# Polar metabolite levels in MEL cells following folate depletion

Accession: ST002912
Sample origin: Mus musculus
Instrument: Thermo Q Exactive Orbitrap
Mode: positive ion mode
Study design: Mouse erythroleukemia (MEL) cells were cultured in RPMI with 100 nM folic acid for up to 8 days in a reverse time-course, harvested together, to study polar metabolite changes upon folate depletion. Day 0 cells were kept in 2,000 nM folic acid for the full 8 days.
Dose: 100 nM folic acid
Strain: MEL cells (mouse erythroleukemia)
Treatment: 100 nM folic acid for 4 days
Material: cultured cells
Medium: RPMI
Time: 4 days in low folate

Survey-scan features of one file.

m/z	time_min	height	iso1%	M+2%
225.072	8.64	1.6e6	-	-
265.103	8.64	1.6e6	10	-
208.045	8.64	1.0e6	-	-
190.035	8.68	9.3e5	-	-
174.040	8.75	1.2e7	-	-
274.092	8.75	2.4e6	13	2
276.191	8.75	2.4e6	11	-
302.070	8.75	1.8e6	8	3
285.047	8.75	1.5e6	-	-
146.045	8.75	1.4e6	-	-
349.117	8.75	1.3e6	11	9
179.040	8.75	1.3e6	-	-
177.043	8.75	1.3e6	-	-
148.060	8.75	9.0e5	-	-
336.053	8.77	1.7e6	-	-
283.049	8.77	9.3e5	-	-
198.097	8.79	2.0e7	7	1
713.066	8.79	1.1e7	7	80
210.061	8.79	1.0e7	-	-
192.050	8.79	9.3e6	7	-
711.069	8.79	8.6e6	7	-
180.086	8.79	5.5e6	4	-
717.060	8.79	4.8e6	7	40
709.072	8.79	4.4e6	-	-
338.050	8.79	3.5e6	-	-
340.047	8.79	2.8e6	-	-
102.055	8.79	1.7e6	-	-
130.050	8.79	1.7e6	-	-
444.056	8.79	1.7e6	-	-
145.049	8.79	1.4e6	-	-
499.056	8.79	1.3e6	-	-
342.044	8.79	1.1e6	-	-
501.053	8.79	9.1e5	-	-
156.029	8.79	9.0e5	-	-
287.043	8.81	9.2e5	-	-
391.053	8.81	8.4e5	-	-
120.065	8.83	2.4e7	5	-
125.076	8.83	3.6e6	-	-
203.052	8.83	3.2e6	-	-
338.341	8.83	2.5e6	21	-
380.112	8.83	2.1e6	21	-
446.053	8.83	1.9e6	-	-
310.112	8.83	1.4e6	12	-
448.049	8.83	1.3e6	-	-
74.060	8.83	1.2e6	-	-
707.075	8.83	1.0e6	-	-
440.061	8.85	4.0e6	27	18
439.064	8.85	1.2e6	-	-
257.970	8.85	9.1e5	-	-
156.077	8.87	2.7e7	6	-
165.088	8.87	1.6e7	-	-
125.000	8.87	3.8e6	-	-
184.073	8.87	2.3e6	-	-
458.122	8.87	1.6e6	8	-
118.079	8.87	1.2e6	-	-
110.071	8.87	1.1e6	-	-
550.133	8.87	1.1e6	-	-
305.083	8.87	1.0e6	-	-
98.984	8.87	1.0e6	-	-
86.096	8.87	9.5e5	-	-
164.085	8.87	8.5e5	-	-
497.059	8.87	8.3e5	-	-
441.162	8.89	1.1e7	22	3
446.159	8.89	7.3e6	20	5
445.163	8.89	2.0e6	-	-
397.646	8.89	8.7e5	36	-
261.175	8.89	8.4e5	-	-
258.110	8.90	1.7e9	9	1
336.087	8.90	1.1e7	8	3
104.107	8.90	5.2e6	-	-
261.604	8.90	4.6e6	-	-
259.107	8.90	4.2e6	-	-
523.199	8.90	3.9e6	23	-
283.109	8.90	3.7e6	-	-
296.065	8.90	3.5e6	9	-
526.698	8.90	9.5e5	-	-
344.073	8.90	8.7e5	-	-
251.124	8.90	8.3e5	-	-
362.083	8.92	2.5e7	9	4
515.213	8.92	2.0e7	17	-
262.102	8.92	1.2e7	36	-
537.195	8.92	5.0e6	-	-
261.167	8.92	8.7e5	-	-
284.106	8.94	1.6e7	8	2
361.087	8.94	7.3e6	-	-
132.077	8.94	2.5e6	-	-
269.094	8.94	1.7e6	-	-
666.132	8.94	1.4e6	35	-
526.197	8.96	1.5e6	31	-
146.165	8.98	4.0e6	11	-
397.153	8.98	2.7e6	-	-
258.218	8.98	1.8e6	-	-
258.132	8.98	1.7e6	-	-
261.117	8.98	1.6e6	-	-
768.121	8.98	1.6e6	-	-
258.084	8.98	1.4e6	-	-
538.198	8.98	1.1e6	17	-
517.218	8.98	9.8e5	-	-
132.065	9.02	1.7e8	0	1
90.055	9.02	6.1e7	4	-
280.092	9.02	1.5e7	11	2
133.069	9.02	8.8e6	14	-
86.060	9.02	6.5e6	7	-
114.055	9.02	3.1e6	-	-
129.066	9.09	1.9e7	5	-
94.062	9.09	1.6e6	-	-
90.055	9.13	6.3e7	-	-
217.129	9.13	3.7e6	8	-
130.050	9.13	2.7e6	-	-
118.086	9.17	4.8e6	-	-
376.128	9.17	1.3e6	13	-
348.070	9.19	9.3e6	11	2
237.108	9.21	9.4e5	-	-
147.076	9.24	1.5e8	-	-
123.055	9.24	8.1e6	6	-
664.116	9.28	5.6e7	26	5
332.561	9.28	4.9e6	27	-
74.096	9.28	2.7e6	5	-
73.790	9.28	1.9e6	-	-
686.097	9.28	1.7e6	22	-
73.789	9.28	1.4e6	-	-
169.058	9.32	2.0e6	-	-
220.081	9.32	1.1e6	-	-
130.044	9.32	8.4e5	-	-
104.107	9.36	1.7e7	6	-
348.140	9.36	1.3e6	12	-
281.061	9.36	9.7e5	-	-
147.123	9.36	8.5e5	-	-
147.076	9.40	4.4e8	6	1
130.050	9.40	1.7e8	5	1
84.044	9.40	1.1e7	4	-
148.073	9.40	3.3e6	7	-
101.071	9.40	2.2e6	7	-
102.055	9.40	9.6e5	-	-
440.133	9.43	4.1e6	15	-
361.057	9.43	3.6e6	11	2
378.083	9.43	3.2e6	18	-
147.070	9.43	2.6e6	-	-
147.083	9.43	2.0e6	-	-
147.068	9.43	1.3e6	-	-
130.054	9.43	1.1e6	-	-
377.087	9.43	9.0e5	-	-
360.060	9.43	8.9e5	-	-
144.982	9.43	8.7e5	-	-
420.107	9.45	3.6e6	16	5
87.055	9.47	6.2e6	7	-
473.119	9.47	5.0e6	15	4
134.064	9.47	4.6e6	-	-
129.018	9.47	3.0e6	-	-
383.039	9.47	2.3e6	14	4
284.028	9.47	1.1e6	23	-
368.082	9.47	8.3e5	13	-
155.043	9.51	5.3e6	-	-
551.073	9.51	2.2e6	-	-
251.069	9.53	3.6e6	-	-
133.061	9.55	2.0e8	-	-
177.039	9.55	5.9e7	7	1
116.034	9.55	1.5e7	5	-
87.055	9.55	1.2e7	4	-
141.018	9.55	1.1e7	6	-
194.066	9.55	8.7e6	6	-
493.110	9.55	2.9e6	20	-
74.024	9.55	1.7e6	-	-
134.058	9.55	1.6e6	-	-
95.013	9.55	1.6e6	-	-
135.065	9.55	1.6e6	-	-
88.039	9.55	1.1e6	-	-
199.021	9.58	1.9e7	6	2
375.053	9.58	2.2e6	16	4
104.071	9.58	1.8e6	-	-
372.044	9.58	1.7e6	33	-
214.995	9.58	1.3e6	-	-
159.029	9.58	1.0e6	-	-
375.040	9.62	3.9e6	21	-
84.044	9.62	2.4e6	-	-
364.056	9.62	8.5e5	34	-
567.050	9.66	1.7e6	-	-
391.018	9.66	1.5e6	-	-
308.091	9.68	7.2e8	11	4
311.094	9.70	1.6e7	8	6
179.048	9.70	4.3e6	-	-
76.022	9.70	2.8e6	-	-
233.059	9.70	1.6e6	-	-
102.055	9.70	1.4e6	-	-
252.071	9.70	1.4e6	-	-
425.044	9.70	1.2e6	18	-
162.022	9.70	9.3e5	-	-
399.144	9.73	2.2e7	15	5
330.072	9.73	7.6e6	12	4
615.174	9.73	5.3e6	22	-
74.096	9.73	2.0e6	-	-
308.106	9.73	2.0e6	-	-
252.107	9.73	1.8e6	-	-
308.114	9.73	1.4e6	-	-
346.046	9.73	1.2e6	16	-
637.157	9.73	9.4e5	-	-
298.096	9.75	2.9e6	16	5
106.050	9.77	1.8e7	3	-
523.146	9.77	1.0e6	13	-
216.063	9.81	1.2e7	7	-
491.157	9.81	9.0e6	14	3
148.066	9.81	4.1e6	-	-
76.039	9.81	3.7e6	-	-
184.139	9.81	1.8e6	-	-
513.139	9.81	1.6e6	24	-
148.108	9.81	1.5e6	-	-
368.090	9.81	1.0e6	-	-
399.129	9.83	2.2e6	-	-
184.065	9.85	1.1e7	-	-
206.055	9.85	5.9e6	-	-
125.000	9.85	3.1e6	-	-
184.060	9.85	2.3e6	-	-
184.156	9.85	1.5e6	-	-
148.120	9.85	1.2e6	-	-
148.073	9.85	1.0e6	-	-
222.029	9.85	9.2e5	-	-
446.068	9.85	8.5e5	-	-
367.139	9.87	5.6e7	11	2
262.050	9.87	1.1e7	-	-
184.073	9.89	1.3e9	5	1
148.060	9.89	9.4e8	6	1
130.050	9.89	1.0e8	5	-
84.044	9.89	1.9e7	5	-
102.055	9.89	1.7e7	4	-
185.070	9.89	3.9e6	-	-
149.058	9.89	3.4e6	-	-
154.074	9.89	3.0e6	-	-
317.083	9.89	2.1e6	20	17
98.984	9.89	1.2e6	-	-
170.042	9.89	1.1e6	-	-
131.034	9.89	1.0e6	-	-
86.096	9.89	8.5e5	-	-
427.106	9.89	8.2e5	9	-
353.108	9.90	1.2e6	7	-
184.087	9.92	1.4e6	-	-
184.083	9.96	5.0e6	-	-
118.086	9.96	3.5e6	-	-
345.105	9.96	1.1e6	-	-
262.092	10.02	2.5e6	12	-
336.140	10.02	1.1e6	-	-
280.102	10.04	1.8e7	13	2
357.122	10.04	3.5e6	18	3
265.111	10.04	8.5e5	-	-
134.045	10.07	1.9e7	5	-
116.034	10.07	2.0e6	-	-
88.039	10.07	1.8e6	-	-
139.055	10.07	1.6e6	-	-
428.036	10.11	9.9e6	10	2
489.114	10.17	3.0e6	17	4
339.069	10.19	1.4e7	10	2
348.070	10.23	9.7e5	13	-
245.113	10.26	7.9e6	12	-
118.086	10.26	4.5e6	6	-
296.064	10.26	2.4e6	8	-
315.058	10.26	2.1e6	8	3
625.115	10.26	1.0e6	25	-
608.089	10.30	1.9e7	20	5
204.087	10.30	5.7e6	9	-
615.154	10.30	2.0e6	24	6
630.071	10.30	1.4e6	23	7
324.059	10.30	1.4e6	11	-
260.053	10.40	3.7e6	7	2
231.097	10.53	6.1e6	9	-
349.054	10.53	2.0e6	12	3
258.110	10.57	1.3e7	8	-
132.066	10.57	2.0e6	-	-
146.165	10.57	1.7e6	7	-
249.045	10.57	8.5e5	-	-
335.073	10.84	5.5e6	11	3
223.075	10.84	1.4e6	7	6
243.026	10.92	1.7e6	7	-
261.037	10.95	1.4e6	6	2
273.037	10.95	1.4e6	8	2
710.035	11.03	8.8e5	32	17
570.998	11.07	1.2e7	28	16
212.095	11.07	1.1e7	7	4
627.948	11.07	1.5e6	24	17
551.954	11.07	8.7e5	31	17
546.999	11.09	2.4e6	25	15
508.003	11.11	6.6e7	12	3
529.972	11.11	2.5e7	23	14
287.063	11.11	8.9e6	8	2
428.036	11.11	3.4e6	11	2
348.070	11.11	1.9e6	10	-
136.062	11.11	1.7e6	6	-
545.949	11.11	1.5e6	11	4
123.040	11.11	8.5e5	13	16
586.976	11.11	8.3e5	15	-
422.035	11.20	3.1e6	12	3
405.009	11.22	5.9e6	9	3
584.088	11.22	4.6e6	17	4
195.977	11.22	9.2e5	-	-
291.129	11.26	2.3e6	10	-
744.082	11.26	1.8e6	24	-
191.066	11.30	1.5e6	6	-
123.055	11.34	2.1e6	7	-
261.037	11.41	2.4e6	8	2
225.016	11.41	2.0e6	6	-
278.063	11.41	1.9e6	7	2
243.026	11.41	1.5e6	5	-
127.039	11.41	1.1e6	6	-
427.095	11.43	2.8e6	14	9
283.018	11.43	8.7e5	8	-
431.102	11.45	1.1e6	12	9
375.114	11.47	9.8e6	13	3
187.000	11.49	1.1e6	-	-
242.642	11.53	5.5e6	22	-
203.150	11.61	4.7e6	8	-
467.997	11.80	2.7e6	11	3
489.966	11.80	2.1e6	22	13
613.158	11.92	1.7e7	24	9
307.083	11.92	3.2e6	24	-
616.162	11.92	1.7e6	20	8
635.141	11.92	1.2e6	25	8
146.165	11.92	8.7e5	8	-
277.103	11.96	1.4e6	11	1
249.071	12.08	1.0e6	8	-
506.944	12.15	7.3e6	23	15
547.972	12.15	3.1e6	24	16
523.971	12.15	2.2e6	19	9
444.031	12.15	1.1e6	11	3
524.955	12.15	8.3e5	14	19
502.002	12.17	1.2e7	10	3
484.975	12.17	1.0e7	10	3
341.003	12.19	4.2e6	7	3
322.992	12.19	4.0e6	6	2
256.030	12.27	2.2e6	12	13
238.092	12.27	1.3e6	9	-
310.008	12.27	1.0e6	5	2
210.061	12.27	8.4e5	-	-
297.056	12.31	1.3e6	17	14
215.016	12.31	1.1e6	7	-
189.160	12.38	2.7e6	9	-
483.991	12.46	7.1e6	10	3
505.960	12.46	3.1e6	21	14
357.249	12.78	1.3e6	-	-
161.128	12.89	6.4e6	8	1
146.165	12.89	1.1e6	9	-
144.102	12.93	1.2e6	-	-
306.075	12.95	1.3e6	-	-
523.998	13.12	5.1e6	11	-
545.966	13.12	1.7e6	25	17
563.977	13.12	1.1e6	21	15
455.081	13.25	1.7e6	15	3
714.726	13.35	1.1e6	-	-
714.559	13.35	9.6e5	77	-
714.642	13.37	1.2e6	-	-
74.096	13.47	3.5e6	-	-
144.982	13.70	1.1e6	5	-
246.181	13.75	3.5e6	11	-
74.096	13.77	4.0e6	-	-
155.127	13.77	3.9e6	-	-
147.113	13.77	2.2e6	6	3
137.103	13.77	9.7e5	-	-
175.119	13.97	3.8e6	-	-
175.111	14.24	8.8e5	-	-
130.097	14.32	2.3e6	-	-
74.096	14.36	5.3e6	-	-
127.098	14.36	2.3e6	5	-
197.101	14.36	1.3e6	7	-
349.230	14.36	1.1e6	13	1
175.119	14.39	1.3e8	6	-
185.127	14.39	1.1e7	-	-
176.116	14.39	1.8e6	7	-
139.123	14.39	1.1e6	-	-
152.047	14.73	9.1e5	-	-
74.096	14.81	4.2e6	-	-
74.096	14.93	4.2e6	-	-
74.096	15.09	4.0e6	-	-
74.096	15.16	4.2e6	-	-
74.096	15.36	3.7e6	-	-
74.096	15.44	4.6e6	-	-
74.096	15.64	3.5e6	-	-
118.086	15.74	3.6e6	-	-
74.096	15.86	4.1e6	-	-
74.096	15.94	4.4e6	-	-
74.096	16.19	4.4e6	-	-
118.086	16.22	3.9e6	-	-
74.097	16.39	3.6e6	-	-
74.096	16.47	4.4e6	-	-
139.123	16.59	1.0e6	-	-
74.096	16.80	3.8e6	-	-
74.096	16.92	3.9e6	-	-
74.096	17.00	3.9e6	-	-
74.096	17.20	4.0e6	-	-
74.096	17.30	3.4e6	-	-
74.096	17.35	4.0e6	-	-
74.096	17.55	3.8e6	-	-
74.096	17.68	3.9e6	-	-
74.096	17.85	3.6e6	-	-
74.096	18.03	4.0e6	-	-
74.096	18.10	3.7e6	-	-
74.096	18.38	3.6e6	-	-
139.123	18.41	8.8e5	-	-
74.096	18.51	3.7e6	-	-
128.953	18.53	8.4e5	-	-
168.946	18.68	1.2e6	-	-
74.096	18.71	3.3e6	-	-
128.947	18.88	8.6e5	-	-
168.946	18.90	3.0e7	-	-
